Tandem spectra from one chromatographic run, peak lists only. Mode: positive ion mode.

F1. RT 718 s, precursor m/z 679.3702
623.1348 999
661.3336 835
662.5425 627
670.1981 394
633.2994 363
184.0847 337
647.2200 329
480.3429 311
621.4282 305
589.0685 252

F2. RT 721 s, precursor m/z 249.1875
231.1584 999
203.1570 789
221.1978 172
189.1905 161
213.1568 129
161.1325 121
165.1234 115
193.1777 112
217.1095 110
153.1082 102

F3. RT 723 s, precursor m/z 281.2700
264.2271 999
246.1925 398
263.1976 128
245.2007 31
166.2114 26
225.1410 24
180.2160 19
164.0611 19
185.1332 17
128.0984 17

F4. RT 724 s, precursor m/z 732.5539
117.0923 999
184.0751 399
175.1348 324
115.0766 322
233.1765 113
133.0872 101
157.1245 80
99.0815 75
97.0660 54
101.0976 44

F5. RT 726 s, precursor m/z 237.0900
195.0381 999
116.9692 732
134.9799 114
152.9907 31
180.1116 21
177.0264 13
159.0161 12

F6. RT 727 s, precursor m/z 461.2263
461.2267 999
353.1915 439
405.1639 165
165.0330 80
297.1285 40
241.0650 26
109.0426 16
175.0902 9
349.1009 8

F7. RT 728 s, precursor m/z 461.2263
405.1595 999
353.1720 925
297.1503 37
353.7897 25
349.0858 24
164.9426 13

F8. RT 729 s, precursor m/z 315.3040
298.2196 999
269.1920 683
187.1124 671
189.1163 634
297.1883 611
293.1467 474
243.1457 461
173.1843 442
254.9803 442
271.1858 415

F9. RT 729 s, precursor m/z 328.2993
98.9854 999
312.2358 736
283.2840 239
234.0438 190
165.0671 103
314.0771 88
165.0529 84
98.1044 82

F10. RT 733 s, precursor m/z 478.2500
200.1836 999
201.2535 959
461.2642 440
422.1616 304
433.3311 215
460.3491 209
446.3299 137
421.4958 123
221.1919 84
278.0936 63

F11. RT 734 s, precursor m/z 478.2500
200.1583 999
201.0992 882
461.3580 483
422.2134 463
202.2125 383
433.1654 205
460.4176 167
443.3463 120
223.1017 99
446.3640 91

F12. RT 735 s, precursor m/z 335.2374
317.2090 999
277.1567 592
318.1837 312
205.1227 187
303.2218 160
223.1589 151
195.1506 140
279.1609 133
263.1921 121
299.2725 119

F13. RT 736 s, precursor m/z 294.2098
277.2061 999
276.2513 543
221.1095 479
170.1252 417
210.1701 143
259.2216 109
224.1806 66
241.1924 48
153.1172 24
152.0728 21

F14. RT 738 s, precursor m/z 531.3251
473.2230 999
387.1487 383
513.3245 251
514.3892 126
486.2927 89
499.3532 85
485.4294 78
475.2156 72
496.2667 53
444.3765 46

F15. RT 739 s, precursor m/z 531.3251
473.2724 999
387.1881 389
513.3213 302
475.1610 167
514.3190 165
471.1006 119
485.3335 115
499.2708 103
486.5520 98
332.2191 79

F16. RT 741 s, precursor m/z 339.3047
294.2034 999
321.2019 389
267.1706 106
303.2364 57
322.2878 48
307.0947 46
279.1830 33
297.2966 30
295.2454 29
276.2236 27

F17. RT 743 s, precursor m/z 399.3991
299.1403 999
200.1277 541
381.2052 350
199.0413 126
255.1598 87
363.2401 70
273.1393 64
382.2966 58
354.1717 53
371.1721 52

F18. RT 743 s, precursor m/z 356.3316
286.0125 999
285.0104 472
287.0099 451
170.1557 419
345.2768 193
187.7779 189
162.2088 188
353.2896 185
102.0261 183

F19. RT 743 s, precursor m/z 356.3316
338.2719 999
339.3170 747
284.2339 465
311.2702 459
293.2900 268
297.3031 253
268.0862 201
326.1722 157
296.2260 156
310.2575 141

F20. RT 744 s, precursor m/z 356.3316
338.2238 999
339.2059 674
311.2281 483
284.2858 444
268.0844 252
296.3157 155
256.1822 151
324.1514 150
170.1676 139
283.1580 130

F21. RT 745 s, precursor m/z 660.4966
347.2088 999
405.2940 723
231.0812 542
289.1377 508
579.4103 446
463.2934 350
596.4480 301
233.0784 264
291.2044 244
175.0391 220

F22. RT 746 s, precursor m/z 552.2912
451.1695 999
395.1060 190
387.1973 141
433.1589 108
331.1338 35
377.0960 16

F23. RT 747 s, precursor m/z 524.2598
469.1215 999
426.1211 413
482.1825 401
239.0483 248
425.1154 168
120.9834 112
108.0451 108
195.0441 104
445.1276 100
451.1562 94

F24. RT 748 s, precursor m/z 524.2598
469.0327 999
451.1279 988
482.1467 815
507.1855 642
506.2468 399
492.2663 175
479.3197 153
481.2839 148
515.0162 87
437.1403 47

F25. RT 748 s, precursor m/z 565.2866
451.1698 999
509.1788 302
279.1170 282
310.3147 254
282.2822 228
509.2423 223
453.1302 214
223.0544 205
271.2074 198
533.1689 157

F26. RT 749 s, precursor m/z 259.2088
241.2162 999
175.1393 187
231.2360 140
161.1081 138
147.1184 85
185.1500 75
173.1368 71
171.1390 61
159.0965 60
203.1210 56

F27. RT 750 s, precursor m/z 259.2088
241.1703 999
175.0924 188
161.1458 136
231.1968 129
147.0830 71
185.0910 69
171.0806 61
159.1147 60
199.0883 52
173.0853 52

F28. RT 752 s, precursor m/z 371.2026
315.1391 999
371.2020 161
175.0173 101
231.0805 88
259.0757 69
195.0382 44

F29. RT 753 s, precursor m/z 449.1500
393.0914 999
417.1485 272
337.0282 253
260.9945 198
99.0274 155
179.0493 80
197.0054 79
354.1969 49
218.1048 46
217.1013 46

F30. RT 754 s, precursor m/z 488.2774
195.0383 999
116.9693 260
432.1454 68
443.2828 26
233.1562 21
425.2759 14
431.1425 13
397.2785 11
134.9798 10

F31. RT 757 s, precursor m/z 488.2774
194.9363 999
471.3022 207
443.2591 201
470.2558 99
425.3041 97
294.2228 89
432.2142 54
116.9803 35
453.3239 33
442.3418 23

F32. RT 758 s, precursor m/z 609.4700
355.0179 999
316.2209 279
539.2858 210
592.3560 132
553.2694 121
577.2608 98
600.9107 92
591.4074 90
495.2326 77
221.0394 76

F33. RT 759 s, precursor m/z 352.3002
294.3104 999
335.3220 939
334.3452 405
320.2761 133
296.0904 117
316.2703 78
317.3133 77
324.1748 66
306.3016 58
295.0353 49

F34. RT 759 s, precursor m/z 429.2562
98.9854 999
359.0326 574
341.0222 283
208.9565 276
383.2942 220
219.1420 210
149.0468 197
321.0524 173
411.2537 166
175.1792 141

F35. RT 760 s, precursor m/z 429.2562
411.2303 999
383.3874 868
341.0929 752
318.8884 473
412.3819 208
393.3150 174
365.2741 151
373.0965 150
233.2246 132
369.2582 129

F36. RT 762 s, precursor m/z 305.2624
287.2026 999
288.2203 597
270.1748 369
277.2581 322
151.0662 177
249.1320 136
179.1479 111
273.1930 101
269.2563 97
259.2590 93

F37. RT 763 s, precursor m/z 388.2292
332.1376 999
331.1341 278
262.1909 269
342.2538 200
344.2690 166
253.2202 153
261.1857 130
175.0171 102
274.1919 92
260.1695 87

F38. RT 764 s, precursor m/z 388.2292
332.1517 999
371.2285 674
344.2581 589
343.2329 305
342.2692 294
331.1541 252
262.1461 251
370.3195 185
261.2822 154
352.3305 97

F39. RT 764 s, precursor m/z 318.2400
301.1740 999
300.1946 429
290.2838 164
262.1604 136
283.2504 107
248.0960 92
190.9538 53
210.1317 34
194.2270 30
175.0093 30

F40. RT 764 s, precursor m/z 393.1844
393.1850 999
337.0275 238
163.0176 19
239.0500 16
175.0175 14
151.0171 13
350.2051 9
227.0496 8
141.0717 6

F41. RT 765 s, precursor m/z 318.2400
301.2599 999
300.2143 979
302.1424 243
248.0962 201
180.1955 117
262.2802 90
291.2566 81
135.1262 73
246.2214 69
204.2187 66

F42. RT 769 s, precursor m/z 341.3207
296.2176 999
324.2153 799
251.1227 793
323.1983 545
293.2170 376
281.2279 329
269.1868 208
299.2162 157
278.2236 147
180.1271 76

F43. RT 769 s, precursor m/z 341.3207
296.2267 999
251.1145 958
324.2218 785
323.1803 536
281.2816 346
293.2131 336
269.1162 210
278.2040 158
299.2160 147
295.3022 93

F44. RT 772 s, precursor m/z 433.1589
377.0779 999
321.0048 430
279.0635 271
244.9262 135
222.9923 106
215.1634 88
335.2531 65
322.9695 52
415.3236 47
416.3477 44

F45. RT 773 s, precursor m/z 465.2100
447.1569 999
409.1685 981
448.3382 530
433.2060 523
436.2682 500
393.3314 366
402.2747 337
259.0871 304
405.2260 254
420.3052 195

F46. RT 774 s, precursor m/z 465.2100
447.3604 999
436.2240 541
409.1934 508
433.2148 461
259.0624 387
393.4621 342
405.2586 270
448.3321 266
387.2594 197
258.2076 189

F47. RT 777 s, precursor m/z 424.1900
407.2588 999
406.2841 421
378.2704 135
369.3255 119
379.2481 94
352.3056 75
370.4195 51
388.3149 51
395.2843 46
365.1830 45

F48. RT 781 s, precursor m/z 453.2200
223.0541 999
397.0647 461
352.1001 343
241.0649 330
424.2138 262
351.0975 190
408.1646 151
279.1160 99
425.2171 71
435.1628 55

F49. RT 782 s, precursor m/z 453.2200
408.1836 999
407.2254 314
397.0375 144
435.3095 108
408.8791 75
436.3390 37
434.3165 33
406.3744 24
223.0820 24
352.1961 23

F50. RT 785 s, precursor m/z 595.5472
538.2201 999
578.1675 454
563.2503 269
577.1910 233
539.2407 228
586.7453 120
535.3183 107
550.1862 90
579.2902 81
396.2819 81

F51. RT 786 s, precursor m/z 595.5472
538.2376 999
578.3528 519
539.2756 365
577.2955 339
563.3623 330
502.1711 131
550.3543 92
564.1882 80
481.1532 80
579.2330 77

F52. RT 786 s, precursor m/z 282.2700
282.2717 999
265.2454 219
247.2354 158
223.2350 45
96.0902 37
227.2079 28
110.1058 24
214.0749 23

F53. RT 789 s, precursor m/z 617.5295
600.3536 999
599.4168 842
585.3322 508
320.3794 468
582.3989 358
601.1473 331
586.2085 303
554.4092 270
608.4589 236
572.5530 226

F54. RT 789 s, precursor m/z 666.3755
621.3169 999
509.1906 400
565.2539 168
335.1806 112
279.1173 89
271.2083 70
453.1278 68
433.1584 48
223.0542 32
215.1455 31

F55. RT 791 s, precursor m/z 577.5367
559.5188 999
569.1743 502
560.4813 342
521.2635 309
533.3441 248
545.1525 229
519.4106 159
510.9627 136
296.2466 112
515.7311 98

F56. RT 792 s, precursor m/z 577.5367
559.5468 999
560.4708 840
568.9476 563
545.2627 545
519.3770 341
514.2035 318
532.4736 294
533.3713 292
546.4575 277
566.3726 272

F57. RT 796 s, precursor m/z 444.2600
343.1342 999
399.1971 815
287.0724 15

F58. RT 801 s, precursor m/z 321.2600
321.2629 999
303.2566 6

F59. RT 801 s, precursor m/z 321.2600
303.2307 999
289.2280 906
115.0152 256
304.1866 223
285.2483 166
265.2278 106
293.1857 89
189.2187 89
275.2305 86
233.2163 66

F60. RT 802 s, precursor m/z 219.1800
201.1169 999
140.9198 853
149.1634 624
135.1052 611
163.1727 557
121.1027 528
177.1346 338
137.1439 259
191.2095 258
93.0958 217

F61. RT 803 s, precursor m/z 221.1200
203.0840 999
161.0410 294
165.0852 238
179.0385 51
123.1548 50
193.0878 41
204.0765 39
137.1209 38
151.0877 35
109.1328 33

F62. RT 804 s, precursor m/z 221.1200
203.0651 999
161.0620 370
164.9953 196
179.1654 73
109.0875 60
163.1126 44
193.1462 40
175.1680 40
123.0848 39
151.1870 27

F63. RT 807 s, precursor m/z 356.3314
338.2549 999
284.1647 881
283.2637 295
300.1776 161
324.2525 151
339.2401 130
238.2350 120
311.3065 119
318.3181 113
268.0253 78

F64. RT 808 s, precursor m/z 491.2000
393.0909 999
449.1538 441
337.0273 159
260.9952 75
491.2039 22
195.0386 20
147.1190 10

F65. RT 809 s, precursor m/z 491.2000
449.1448 999
393.0557 359
435.1203 102
194.9724 25
473.3307 23
393.7105 19
474.2721 18
450.0629 18

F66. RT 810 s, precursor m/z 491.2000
449.1413 999
393.0883 361
435.1185 110
195.0295 25
473.2972 23
474.3770 19
449.9842 13

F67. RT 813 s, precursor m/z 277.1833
235.1485 999
203.0528 330
259.1170 247
201.0810 164
221.0650 139
161.1004 118
183.0711 116
217.1319 47
177.0938 40
231.1297 33

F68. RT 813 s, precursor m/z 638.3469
582.2522 999
526.1887 286
581.2487 130
393.0899 85
525.1863 73
394.0946 73
337.0275 37
338.0299 25
470.1249 24
268.0398 17

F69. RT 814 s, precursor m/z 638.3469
582.2862 999
581.3272 159
621.2075 123
526.2368 35
583.2825 30
432.1631 17

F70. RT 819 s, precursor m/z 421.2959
172.0964 999
276.0473 773
376.1250 656
188.0911 240
155.0619 125
134.9846 112
107.0470 94
125.0612 86
171.0976 81
304.1651 67

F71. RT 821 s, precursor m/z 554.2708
453.2230 999
537.4225 532
452.2232 490
536.4479 323
498.2846 258
509.2156 175
499.0640 145
491.2636 138
451.2874 110
519.3927 92

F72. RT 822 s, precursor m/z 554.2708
453.2071 999
452.1830 429
536.3976 393
537.3707 382
498.2216 237
499.1339 117
509.4570 117
522.3608 109
481.2580 108
519.4692 85

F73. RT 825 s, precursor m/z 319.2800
319.2798 999
302.2062 130
287.2424 70
125.0718 55
272.1942 53
277.1929 44
151.1222 38
233.2288 37
235.2858 35
161.0249 34

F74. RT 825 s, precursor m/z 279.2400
109.1021 999
95.0870 932
123.1186 750
245.2295 621
157.8702 612
171.8683 546
264.2097 500

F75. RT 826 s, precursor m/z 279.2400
263.1872 999
245.2274 741
261.2831 172
179.2031 112
221.2138 93
262.2625 80
109.1110 63
243.1918 60
161.0778 60
121.1471 59

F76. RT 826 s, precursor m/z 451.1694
395.0846 999
387.2161 146
433.1393 135
396.0334 23
244.9730 18
331.1205 15

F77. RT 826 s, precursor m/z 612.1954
117.0113 999
595.1682 178
500.2477 161
357.0693 119
407.0086 119
423.0013 112
285.0110 90
565.1522 78
424.0071 71
355.0760 53

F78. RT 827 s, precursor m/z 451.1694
395.0684 999
387.1875 135
433.1305 129
244.9199 17
395.8950 16
331.1530 14

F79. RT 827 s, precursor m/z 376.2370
321.0193 999
359.2203 580
358.3279 324
331.2804 180
147.0838 150
347.2096 99
344.1985 86
320.1633 81
313.3060 64
255.0068 56

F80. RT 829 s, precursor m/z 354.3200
318.3093 999
103.0829 537
336.2482 505
337.2935 388
175.1546 296
267.0875 104
309.2835 95
282.2332 92
289.1975 73
280.1696 64

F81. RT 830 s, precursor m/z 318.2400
302.2602 999
301.2200 938
300.3123 627
283.2224 384
286.2114 82
264.2264 81
246.2099 72
203.2211 57
179.0645 48
177.1479 40

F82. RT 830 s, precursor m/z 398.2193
210.1002 999
282.1450 801
194.0816 232
165.0841 193
236.1640 136
380.3816 81
192.1067 72
164.1570 67
252.1827 33
150.1013 32

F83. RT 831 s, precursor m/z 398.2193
210.0888 999
282.1206 847
194.0818 267
165.0976 245
236.0970 111
192.0749 81
380.2583 78
164.1032 65
193.1575 53
166.0703 36

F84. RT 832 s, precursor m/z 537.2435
520.1969 999
504.1520 401
519.4590 317
506.3111 291
507.3683 211
528.8004 167
281.1172 161
282.1704 154
521.2916 154
518.5097 142

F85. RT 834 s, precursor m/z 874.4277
595.1652 999
280.2275 733
539.1711 410
263.2680 154
565.2126 115
245.1835 112
509.1185 83
426.3739 32
596.2900 25
393.1445 20

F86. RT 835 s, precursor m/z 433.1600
377.0740 999
320.9914 378
279.0672 270
244.9674 116
215.0353 98
223.0702 85
335.1712 77
416.4005 61
415.2458 51
322.8701 33

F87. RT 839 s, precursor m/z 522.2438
449.1248 999
505.2311 374
504.4951 131
466.1867 128
448.0905 35
480.2643 27
450.0688 27
503.2971 11
303.1628 11
477.3907 11

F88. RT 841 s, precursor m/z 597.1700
597.1751 999
409.0150 419
408.0139 298
407.0102 204
147.1187 82
148.1215 39
117.0114 39
379.0056 21
295.1118 20
149.1250 17

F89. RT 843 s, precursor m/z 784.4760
728.4039 999
368.2324 163
766.4084 145
767.5740 82
280.2646 72
449.1352 63
726.8339 50
184.0566 24
784.4769 23
505.3269 16

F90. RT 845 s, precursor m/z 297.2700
280.2029 999
279.2346 257
262.1845 146
261.1905 34
244.1681 30
225.1176 25
170.1992 22
207.1714 19
135.1275 17
127.0634 14

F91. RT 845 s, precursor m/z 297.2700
280.2099 999
279.2585 227
262.2173 135
244.2513 34
261.2175 32
225.1601 22
135.0423 19
170.1158 19
136.0960 18
207.2259 17

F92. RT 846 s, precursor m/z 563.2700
369.1865 999
434.1979 627
507.1973 341
425.1031 166
433.2027 166
307.9018 163
337.0149 161
240.2570 157
532.0503 140
223.1016 137

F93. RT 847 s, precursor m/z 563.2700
507.2672 999
518.2834 565
545.4393 306
369.2094 304
387.2201 194
331.0784 189
517.5756 159
434.3742 129
527.6892 120
546.3884 117

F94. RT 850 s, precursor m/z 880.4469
863.5767 999
723.4934 528
836.5446 335
862.4335 277
265.1759 235
837.4467 206
605.3799 200
805.2457 158
835.9141 148
831.4539 145

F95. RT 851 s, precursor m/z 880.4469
723.4957 999
863.5586 682
583.0551 274
844.8472 247
861.6033 193
376.2015 188
597.4464 169
784.6050 157
837.4816 152
862.2778 146

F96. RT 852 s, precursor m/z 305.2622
287.2579 999
288.2433 513
273.2547 188
277.2751 152
249.0846 139
233.1018 133
259.2360 125
179.1002 108
151.1585 105
221.1243 88

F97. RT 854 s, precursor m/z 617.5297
600.4658 999
599.3443 869
460.2999 445
459.3040 291
559.4980 214
585.3147 213
320.3277 206
581.5522 203
557.7024 141
572.3606 140

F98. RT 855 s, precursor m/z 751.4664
733.3997 999
734.3220 283
719.3075 163
715.4957 156
705.6741 144
481.2013 140
693.6776 139
716.1538 122
706.4542 113
552.2444 107

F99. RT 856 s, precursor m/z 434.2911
417.2555 999
379.1236 978
323.0287 640
418.3485 470
229.0756 323
407.3206 289
320.9499 267
172.0592 265
389.2430 212
403.1707 204

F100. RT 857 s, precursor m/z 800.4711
782.5410 999
783.3380 848
768.4128 512
742.8153 426
674.3090 407
688.5028 398
628.0416 350
686.2458 349
601.2788 347
715.5148 326

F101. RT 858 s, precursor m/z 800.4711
782.5861 999
783.5830 534
768.3618 467
699.4561 420
503.3680 312
742.1996 300
779.4209 274
541.5801 269
352.2034 254
780.4647 254

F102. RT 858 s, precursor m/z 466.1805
396.2182 999
393.0836 285
192.9582 249
324.1716 247
229.1067 244
234.1217 244
190.9985 218
136.9842 217
171.1492 200
181.8465 193

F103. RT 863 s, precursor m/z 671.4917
653.4534 999
654.4760 411
615.3087 336
611.2296 217
626.2817 150
627.3416 141
655.7231 139
636.6157 125
614.3138 116
374.2543 103

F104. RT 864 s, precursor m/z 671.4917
653.3281 999
654.4023 592
626.3925 349
611.1453 335
615.2531 328
612.1714 212
387.3004 158
562.7714 121
655.3834 103
616.0656 93

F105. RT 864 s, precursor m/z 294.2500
277.2195 999
294.2459 666
259.2086 227
170.1195 194
231.2134 137
276.2353 109
249.2242 101
151.1135 63
241.1979 63
137.0976 52

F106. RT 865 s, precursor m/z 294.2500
277.1743 999
276.1907 652
170.0856 288
259.1928 249
210.1375 84
241.1595 69
231.1493 47
224.1278 44
175.0974 20
277.9677 18

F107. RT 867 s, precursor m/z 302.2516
302.2556 999
285.1935 143
284.2971 87
240.2606 52
246.2925 39
283.3041 38
241.3043 33
259.1615 30
228.1564 23
245.2394 22

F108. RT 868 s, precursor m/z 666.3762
621.3163 999
509.1900 524
433.1585 271
279.1172 224
453.1272 201
223.0541 190
271.2084 116
335.1802 84
215.1450 79
565.2540 66

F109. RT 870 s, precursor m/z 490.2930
195.0382 999
116.9693 242
417.1647 107
284.0485 102
455.2876 92
476.1673 64
117.0112 46
120.0224 38
220.0775 37
233.1545 36

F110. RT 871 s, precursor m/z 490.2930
194.9351 999
473.2720 185
445.2479 151
472.3352 120
455.2495 111
284.0030 67
434.1371 59
417.1060 45
444.4474 35
116.9625 32

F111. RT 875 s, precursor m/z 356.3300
338.2750 999
238.1431 612
318.2292 508
339.2748 376
284.2380 320
266.1898 288
292.2852 272
311.2844 250
237.1274 200
293.2644 147

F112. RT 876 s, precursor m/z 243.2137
173.1000 999
187.0983 705
159.0659 548
145.0562 351
161.1401 320
215.1911 303
201.1140 287
131.0272 267
147.0038 224
225.1812 150

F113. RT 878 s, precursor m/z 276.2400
259.2117 999
241.1642 189
258.2287 142
175.1393 36
217.1789 33
231.1862 32
161.1469 21
149.1362 11
260.0985 11

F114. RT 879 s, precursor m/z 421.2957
172.0734 999
376.2198 561
276.0969 341
155.0499 271
188.0948 171
109.1042 123
135.0416 83
375.2199 73
125.0509 72
172.7986 66

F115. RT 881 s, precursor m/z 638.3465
582.2518 999
526.1888 560
393.0905 351
337.0267 325
394.0940 312
338.0303 160
525.1860 153
581.2496 126
470.1257 89
147.1183 82

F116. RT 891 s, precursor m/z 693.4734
637.3641 999
629.1725 499
684.9261 388
579.3082 198
345.9960 146
676.3976 105
277.2167 104
663.4698 104
661.4194 95
675.1490 74

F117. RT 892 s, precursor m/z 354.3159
336.2632 999
103.1049 939
337.3903 739
216.2150 553
282.3239 514
309.3615 514
318.3596 513
267.1146 407
298.2823 240
296.3157 202

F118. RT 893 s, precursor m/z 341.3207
286.1135 999
279.2355 624
158.0615 582
299.2614 455
314.1077 436
281.1158 352
285.1291 321
251.1663 313
97.1020 267
253.2572 261

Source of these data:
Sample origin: Mus musculus
Instrument: LTQ Orbitrap Velos
Preparation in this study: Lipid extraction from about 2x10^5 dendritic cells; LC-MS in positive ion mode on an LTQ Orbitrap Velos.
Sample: time: 4 h; material: dendritic cells; method: lipidomics, positive mode, LTQ Orbitrap Velos; treatment: mock inoculum
Data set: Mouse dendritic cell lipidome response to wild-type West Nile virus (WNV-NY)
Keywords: omics, proteomics, West Nile virus
